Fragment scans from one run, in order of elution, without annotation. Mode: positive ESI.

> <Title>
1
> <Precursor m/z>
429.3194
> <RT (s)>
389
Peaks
429.317;1.000
427.272;0.039
359.147;0.022
311.291;0.053
284.292;0.036
265.258;0.034
226.949;0.086
185.150;0.029
184.892;0.039
158.966;0.203
121.062;0.032
90.977;0.325
83.085;0.050

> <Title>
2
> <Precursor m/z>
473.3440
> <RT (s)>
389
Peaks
473.347;1.000
471.328;0.045
411.103;0.027
407.057;0.028
204.064;0.037
201.953;0.054
200.952;0.282
158.965;0.047
118.967;0.044

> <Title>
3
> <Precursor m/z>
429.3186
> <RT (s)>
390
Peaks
429.320;1.000
427.475;0.037
357.035;0.048
337.163;0.028
324.327;0.049
264.962;0.032
185.155;0.035
182.893;0.027
171.147;0.033
158.964;0.267
147.114;0.038
128.956;0.042
95.088;0.050
90.977;0.494

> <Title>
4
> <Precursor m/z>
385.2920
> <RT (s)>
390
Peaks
385.292;1.000
366.064;0.040
356.065;0.051
299.062;0.235
285.009;0.048
281.049;0.053
260.128;0.045
227.016;0.041
225.042;0.495
223.065;0.111
221.925;0.048
207.163;0.044
207.032;0.085
167.063;0.043

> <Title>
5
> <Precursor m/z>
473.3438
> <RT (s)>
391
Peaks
473.345;1.000
471.328;0.039
415.302;0.024
358.255;0.037
292.032;0.027
249.105;0.032
200.952;0.229
166.172;0.035
150.049;0.032
145.063;0.035
142.063;0.022
133.100;0.032
110.072;0.023
86.058;0.037

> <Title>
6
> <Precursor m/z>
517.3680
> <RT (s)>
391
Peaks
517.374;1.000
501.256;0.050
459.347;0.047
410.115;0.047
315.124;0.047
313.286;0.047
264.865;0.058
242.944;0.052
224.240;0.075
203.900;0.058
200.952;0.050
184.891;0.173
175.035;0.047
149.024;0.055

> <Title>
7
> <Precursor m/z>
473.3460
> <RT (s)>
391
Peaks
473.344;1.000
471.315;0.079
338.340;0.034
336.987;0.033
336.919;0.028
333.167;0.022
279.077;0.020
266.169;0.034
264.935;0.038
215.057;0.039
200.949;0.265
188.119;0.032
184.887;0.033
135.118;0.034

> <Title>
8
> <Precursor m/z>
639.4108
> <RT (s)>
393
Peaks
639.409;1.000
637.104;0.095
542.874;0.115
388.784;0.093
378.174;0.102
336.928;0.102
335.837;0.106
333.650;0.091
301.148;0.201
288.159;0.150
235.166;0.091
226.954;0.206
191.026;0.157
164.924;0.111

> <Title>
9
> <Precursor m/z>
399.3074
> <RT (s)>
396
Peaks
399.311;1.000
397.294;0.317
343.217;0.091
342.088;0.091
341.200;0.085
326.090;0.058
128.952;0.136
122.991;0.100

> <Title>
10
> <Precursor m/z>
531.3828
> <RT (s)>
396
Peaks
531.384;1.000
529.375;0.133
523.053;0.051
497.824;0.079
470.178;0.052
285.839;0.054
261.120;0.056
244.945;0.043
242.941;0.075
240.936;0.083
226.952;0.054
184.889;0.064
158.967;0.116
83.061;0.049

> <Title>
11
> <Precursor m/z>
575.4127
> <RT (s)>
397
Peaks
575.412;1.000
573.847;0.064
573.395;0.105
515.194;0.066
443.262;0.069
437.204;0.100
428.002;0.067
298.979;0.054
280.301;0.054
209.091;0.057
184.917;0.058
179.103;0.064
170.964;0.061
119.015;0.063

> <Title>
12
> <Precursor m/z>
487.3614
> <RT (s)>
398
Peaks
487.361;1.000
485.482;0.038
485.455;0.031
484.470;0.093
319.136;0.021
284.271;0.046
283.265;0.151
256.267;0.060
255.234;0.028
246.244;0.058
229.231;0.066
228.232;0.149
158.961;0.029
95.086;0.024

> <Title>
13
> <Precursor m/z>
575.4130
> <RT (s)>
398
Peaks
575.414;1.000
573.392;0.052
507.319;0.023
414.768;0.038
405.222;0.041
371.158;0.021
344.811;0.023
321.249;0.029
298.274;0.027
239.098;0.029
238.181;0.025
226.949;0.024
200.952;0.051
150.041;0.025

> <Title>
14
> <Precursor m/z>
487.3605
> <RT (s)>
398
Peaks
487.359;1.000
485.476;0.040
485.333;0.021
485.256;0.014
284.264;0.067
283.263;0.083
256.261;0.029
255.235;0.017
229.238;0.025
228.232;0.127
200.200;0.014
158.964;0.016
90.975;0.016
80.948;0.016

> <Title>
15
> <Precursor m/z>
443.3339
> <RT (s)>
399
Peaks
443.334;1.000
435.532;0.009
396.985;0.006
380.348;0.010
337.874;0.010
314.256;0.008
262.858;0.010
242.889;0.009
212.230;0.007
147.004;0.007
128.951;0.012
84.090;0.007
83.875;0.011
82.945;0.007

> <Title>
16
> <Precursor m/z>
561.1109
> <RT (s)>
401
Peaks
561.108;1.000
559.516;0.300
559.137;0.263
530.797;0.325
445.305;0.350
383.217;0.281
352.919;0.263
325.270;0.275
222.150;0.300
200.959;0.312
158.962;0.494
128.954;0.525
123.083;0.263
82.944;0.244

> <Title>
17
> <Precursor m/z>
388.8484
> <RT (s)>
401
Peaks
386.299;0.593
386.207;0.266
360.196;0.181
321.105;0.176
317.205;0.166
252.875;0.306
246.962;0.186
225.038;0.327
224.063;0.221
203.941;0.206
184.889;1.000
167.056;0.306
159.011;0.543
138.943;0.211

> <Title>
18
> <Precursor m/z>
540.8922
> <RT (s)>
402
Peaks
447.280;0.060
325.158;0.065
320.863;0.092
311.298;0.085
299.070;0.055
285.297;0.063
284.293;0.136
282.277;0.054
257.268;0.069
256.265;0.189
252.880;0.064
200.951;1.000
184.889;0.133
109.103;0.108

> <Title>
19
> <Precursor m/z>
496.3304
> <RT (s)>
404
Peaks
496.334;0.308
357.149;0.071
355.198;0.071
346.788;0.068
292.970;0.099
263.124;0.067
226.949;0.685
226.879;0.065
212.236;0.057
208.916;0.068
158.963;1.000
90.978;0.653
84.062;0.060
83.061;0.153

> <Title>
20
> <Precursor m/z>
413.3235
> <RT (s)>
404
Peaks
413.325;1.000
411.273;0.050
397.291;0.044
394.242;0.045
371.171;0.078
309.933;0.073
281.083;0.031
229.141;0.051
212.243;0.067
127.092;0.045
119.087;0.137
112.122;0.083

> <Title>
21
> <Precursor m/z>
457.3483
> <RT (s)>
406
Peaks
457.349;1.000
455.338;0.104
454.317;0.063
454.277;0.070
398.198;0.063
379.164;0.065
227.205;0.072
202.896;0.126
186.888;0.072
184.884;0.331
174.971;0.063
158.960;0.090
107.084;0.077
95.082;0.085

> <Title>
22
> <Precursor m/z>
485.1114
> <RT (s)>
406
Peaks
485.112;1.000
358.145;0.026
283.263;0.081
282.820;0.031
256.253;0.024
241.240;0.023
236.939;0.027
228.234;0.089
184.889;0.037
181.105;0.027
98.068;0.034
88.074;0.064
83.059;0.024
80.952;0.029

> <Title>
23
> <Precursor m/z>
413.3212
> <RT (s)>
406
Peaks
413.325;1.000
411.296;0.104
313.177;0.043
311.301;0.092
307.096;0.067
248.236;0.065
235.163;0.077
199.145;0.063
199.091;0.076
184.891;0.101
158.026;0.059
133.916;0.104
119.084;0.058

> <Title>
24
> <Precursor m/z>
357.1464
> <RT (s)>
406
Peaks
357.147;0.211
355.280;1.000
221.076;0.068
184.891;0.055
149.064;0.079
147.088;0.085
133.070;0.213
124.118;0.056
115.058;0.072
90.978;0.045

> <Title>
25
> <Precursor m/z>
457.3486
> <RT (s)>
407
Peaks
457.348;1.000
455.334;0.141
412.361;0.054
346.783;0.044
323.976;0.052
285.006;0.049
252.879;0.090
213.203;0.043
208.031;0.043
207.034;0.052
185.885;0.103
184.886;0.243
111.080;0.056
107.087;0.051

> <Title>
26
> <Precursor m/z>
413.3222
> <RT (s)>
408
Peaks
413.323;1.000
411.769;0.054
384.199;0.054
357.135;0.076
343.227;0.060
338.161;0.054
299.247;0.069
261.227;0.108
231.175;0.074
184.891;0.141
148.061;0.099
140.976;0.080
119.083;0.063
100.961;0.076

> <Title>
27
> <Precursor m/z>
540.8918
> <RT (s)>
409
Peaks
336.923;0.086
312.295;0.148
311.293;0.619
285.268;0.060
284.296;0.279
283.269;0.163
268.936;0.057
257.267;0.133
256.265;0.516
226.952;0.095
200.952;1.000
158.965;0.063
135.002;0.075
123.112;0.061

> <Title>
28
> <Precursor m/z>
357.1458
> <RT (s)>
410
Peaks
357.149;0.264
355.282;1.000
288.149;0.122
287.158;0.046
222.144;0.068
218.914;0.085
187.044;0.072
171.081;0.096
151.079;0.055
133.044;0.061
117.035;0.081
97.061;0.074

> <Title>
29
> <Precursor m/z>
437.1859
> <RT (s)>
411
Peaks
437.188;1.000
434.765;0.086
366.369;0.110
303.126;0.119
277.094;0.076
252.874;0.132
247.244;0.108
227.214;0.078
200.952;0.091
195.101;0.097
185.890;0.108
184.888;0.422
148.935;0.076
135.038;0.071

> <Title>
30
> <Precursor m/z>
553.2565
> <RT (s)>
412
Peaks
553.256;1.000
551.618;0.039
551.348;0.044
550.622;0.160
491.251;0.029
487.112;0.056
420.192;0.046
419.180;0.056
300.291;0.030
284.261;0.029
283.265;0.070
211.103;0.039
92.059;0.040
90.978;0.089

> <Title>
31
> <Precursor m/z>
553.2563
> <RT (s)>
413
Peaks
553.255;1.000
551.631;0.061
550.627;0.141
419.175;0.036
395.006;0.028
350.810;0.031
305.182;0.033
283.262;0.051
282.995;0.026
228.942;0.023
226.947;0.045
209.137;0.029
158.962;0.032
90.977;0.049

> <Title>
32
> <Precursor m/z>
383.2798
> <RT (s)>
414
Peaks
383.276;1.000
381.459;0.045
381.259;0.051
340.348;0.048
315.095;0.045
252.114;0.066
251.140;0.041
250.176;0.055
185.895;0.058
123.045;0.049
122.033;0.068
80.950;0.066

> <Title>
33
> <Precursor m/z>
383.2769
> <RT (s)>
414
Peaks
383.279;1.000
381.005;0.031
368.316;0.049
324.147;0.044
294.272;0.052
251.115;0.076
251.079;0.039
246.098;0.069
237.109;0.058
209.086;0.052
169.102;0.080
147.080;0.057
124.076;0.033
90.979;0.077

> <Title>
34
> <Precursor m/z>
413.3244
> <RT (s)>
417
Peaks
413.326;1.000
371.159;0.061
357.143;0.051
355.339;0.093
349.103;0.049
305.279;0.044
232.929;0.061
210.025;0.056
184.886;0.068
141.996;0.039
140.066;0.056
119.139;0.042
119.088;0.152
90.978;0.046

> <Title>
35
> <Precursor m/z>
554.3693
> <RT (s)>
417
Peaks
554.373;1.000
552.351;0.192
519.351;0.103
514.240;0.081
311.299;0.174
291.934;0.099
285.964;0.089
284.030;0.097
249.114;0.083
242.246;0.085
239.088;0.085
216.918;0.260
200.947;0.159
195.095;0.081

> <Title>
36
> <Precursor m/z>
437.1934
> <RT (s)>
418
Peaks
437.192;1.000
435.177;0.072
434.288;0.061
402.347;0.072
303.111;0.072
303.066;0.064
252.878;0.169
250.189;0.069
184.888;0.407
173.089;0.108
165.009;0.068
147.003;0.055
117.073;0.080
112.048;0.080

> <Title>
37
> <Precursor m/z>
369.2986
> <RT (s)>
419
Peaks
369.298;1.000
324.331;0.130
315.151;0.086
297.334;0.095
288.115;0.074
282.271;0.077
195.100;0.100
184.888;0.339
180.026;0.109
155.069;0.109
152.983;0.121
125.023;0.095
97.067;0.088
88.076;0.100

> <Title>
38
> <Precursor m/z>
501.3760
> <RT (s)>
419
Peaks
501.376;0.752
499.342;0.075
498.820;0.033
496.184;0.030
442.236;0.032
353.202;0.034
320.868;0.030
252.874;0.166
226.952;0.364
200.952;0.042
184.888;0.183
158.964;1.000
90.977;0.696
83.061;0.030

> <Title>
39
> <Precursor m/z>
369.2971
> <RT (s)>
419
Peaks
369.298;1.000
367.216;0.053
351.321;0.070
322.857;0.108
294.232;0.081
223.100;0.091
212.970;0.068
209.082;0.108
193.083;0.100
184.889;0.259
159.122;0.095
128.956;0.095
123.040;0.174
100.105;0.083

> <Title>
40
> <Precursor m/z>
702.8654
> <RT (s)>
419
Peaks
554.135;0.025
430.914;0.070
362.925;0.144
294.934;0.045
233.154;0.030
227.953;0.049
226.950;1.000
226.880;0.025
158.964;0.354
142.159;0.030
140.979;0.035
107.966;0.026
90.977;0.112
85.102;0.027

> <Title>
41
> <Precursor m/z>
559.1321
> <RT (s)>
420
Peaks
559.133;1.000
557.398;0.024
356.069;0.029
312.302;0.038
311.295;0.082
310.128;0.033
226.950;0.034
225.063;0.038
216.920;0.088
175.029;0.024
158.960;0.037
128.954;0.029
91.060;0.027
90.978;0.044

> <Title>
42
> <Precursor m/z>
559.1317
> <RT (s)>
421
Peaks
559.131;1.000
557.399;0.009
358.071;0.010
357.148;0.019
357.072;0.011
311.297;0.016
301.211;0.024
301.058;0.010
283.266;0.016
269.003;0.011
225.043;0.027
224.067;0.012
216.923;0.013
90.978;0.011

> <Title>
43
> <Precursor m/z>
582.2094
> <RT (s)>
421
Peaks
541.123;0.917
435.241;0.683
359.043;0.683
302.309;0.667
298.083;0.683
287.848;0.817
285.002;0.767
264.090;0.817
226.956;0.683
189.043;0.750
170.967;1.000
158.964;0.817
153.090;0.867
135.005;0.667

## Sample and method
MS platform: maXis
Study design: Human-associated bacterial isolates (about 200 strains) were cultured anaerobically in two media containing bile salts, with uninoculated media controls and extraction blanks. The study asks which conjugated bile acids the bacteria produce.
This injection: run type: blank; method: polar C18 reverse phase, positive ESI, maXis Q-ToF
Project: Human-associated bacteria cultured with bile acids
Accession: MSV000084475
